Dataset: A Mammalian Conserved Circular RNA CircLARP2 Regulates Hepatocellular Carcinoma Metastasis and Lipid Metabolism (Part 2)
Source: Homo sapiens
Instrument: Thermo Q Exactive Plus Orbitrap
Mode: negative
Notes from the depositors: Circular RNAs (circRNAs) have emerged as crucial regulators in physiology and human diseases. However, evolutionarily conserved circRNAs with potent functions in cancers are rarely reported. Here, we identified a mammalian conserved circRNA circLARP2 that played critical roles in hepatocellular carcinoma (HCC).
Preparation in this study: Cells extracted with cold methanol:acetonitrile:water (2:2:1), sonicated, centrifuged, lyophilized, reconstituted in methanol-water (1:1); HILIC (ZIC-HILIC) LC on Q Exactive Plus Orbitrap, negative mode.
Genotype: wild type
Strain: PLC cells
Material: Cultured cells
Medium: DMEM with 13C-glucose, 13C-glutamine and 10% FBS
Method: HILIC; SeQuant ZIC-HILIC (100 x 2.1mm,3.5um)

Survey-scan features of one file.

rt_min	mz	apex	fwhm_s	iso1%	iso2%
6.79	423.327	4.7e5	2	30	-
6.79	513.310	4.4e5	4	30	-
6.79	393.214	4.2e5	2	-	-
6.79	379.179	4.0e5	2	24	-
6.79	427.178	3.7e5	4	41	-
6.79	665.430	3.5e5	3	59	35
6.79	789.449	2.8e5	3	46	25
6.79	721.461	2.5e5	3	44	30
6.79	557.336	2.5e5	3	-	-
6.79	287.268	2.3e5	3	-	-
6.79	380.166	2.2e5	2	-	-
6.79	468.182	2.2e5	4	34	-
6.79	585.486	2.0e5	2	-	-
6.79	126.930	1.8e5	2	-	-
6.81	431.174	2.7e5	5	-	-
6.81	359.286	1.0e6	2	21	22
6.81	503.169	1.9e5	5	46	-
6.82	410.176	3.9e5	5	26	-
6.82	319.264	3.8e5	2	22	-
6.82	621.186	3.7e5	4	28	-
6.82	497.167	3.4e5	6	25	48
6.82	466.330	2.8e5	3	-	-
6.82	469.340	1.9e5	3	32	-
6.83	689.173	2.7e5	2	22	-
6.83	565.154	2.4e5	2	28	40
6.83	633.142	2.1e5	2	26	36
6.85	447.333	5.6e5	2	24	-
6.85	174.956	4.6e5	37	-	-
6.86	184.916	2.2e5	39	-	-
6.86	102.949	1.8e5	19	-	-
6.87	231.931	3.6e5	39	-	-
6.88	102.933	2.5e5	38	-	-
6.88	403.306	6.5e5	2	32	-
6.88	457.226	2.5e5	3	29	-
6.88	357.280	2.1e5	2	31	-
6.88	440.223	1.8e5	3	26	-
6.89	393.278	5.6e5	2	29	36
6.90	330.899	6.5e5	38	-	-
6.90	326.903	5.7e5	35	-	-
6.90	258.916	3.7e5	35	-	-
6.90	129.936	2.6e5	17	-	-
6.90	242.943	1.7e5	29	-	-
6.90	190.928	1.0e6	35	-	-
6.90	398.886	8.5e5	37	-	-
6.90	464.878	8.2e5	37	-	-
6.90	102.957	6.1e5	8	-	-
6.90	381.174	3.4e5	2	21	-
6.90	449.306	1.8e5	2	-	-
6.90	394.890	8.4e5	37	12	-
6.90	260.916	7.7e5	38	6	45
6.90	118.927	2.4e5	4	-	-
6.90	462.878	2.3e5	33	-	-
6.91	146.938	6.5e5	32	-	-
6.93	478.847	2.1e5	34	-	-
6.94	307.264	6.0e5	2	27	-
6.94	309.271	4.2e5	2	-	-
6.94	220.846	1.7e5	8	-	-
6.95	270.862	2.3e5	12	-	-
6.95	293.289	1.7e5	3	-	-
6.97	283.255	2.2e5	3	-	-
6.98	566.900	1.8e5	7	22	-
6.99	524.299	2.2e5	9	-	-
7.00	118.927	2.3e5	15	-	-
7.01	194.924	6.2e5	38	-	-
7.01	489.216	2.2e5	1	40	-
7.02	146.923	7.2e5	39	-	-
7.02	393.278	6.8e5	2	23	29
7.02	403.306	6.1e5	2	22	-
7.02	148.061	6.1e5	15	-	-
7.02	187.942	2.8e5	24	-	-
7.02	440.223	2.2e5	3	-	-
7.02	391.288	1.8e5	20	-	-
7.02	148.919	3.4e5	39	-	-
7.03	148.939	1.7e5	38	-	-
7.06	309.271	8.1e5	3	21	17
7.06	437.342	2.3e5	2	33	-
7.07	601.410	1.6e5	3	-	-
7.10	216.853	1.7e5	24	-	-
7.11	269.249	1.8e5	3	-	-
7.13	274.885	3.0e5	26	-	-
7.15	395.259	2.4e5	2	32	-
7.15	443.247	7.0e5	3	35	13
7.15	915.600	3.2e5	2	71	-
7.15	295.264	2.0e5	4	-	-
7.19	333.280	3.8e5	3	-	-
7.20	553.325	1.9e5	9	-	-
7.21	550.315	2.3e5	8	-	-
7.21	181.976	1.8e5	31	-	-
7.22	578.869	6.7e5	31	-	-
7.22	386.862	3.6e5	37	-	-
7.22	129.976	3.4e5	38	-	-
7.22	534.861	2.4e5	37	-	-
7.22	136.894	1.9e5	27	-	-
7.22	296.890	1.9e5	38	-	-
7.22	320.871	1.7e5	25	-	-
7.22	668.841	4.6e5	20	-	-
7.22	466.873	3.3e5	38	-	-
7.23	736.829	3.5e5	20	16	-
7.23	804.816	2.0e5	20	-	-
7.23	528.840	1.8e5	24	-	-
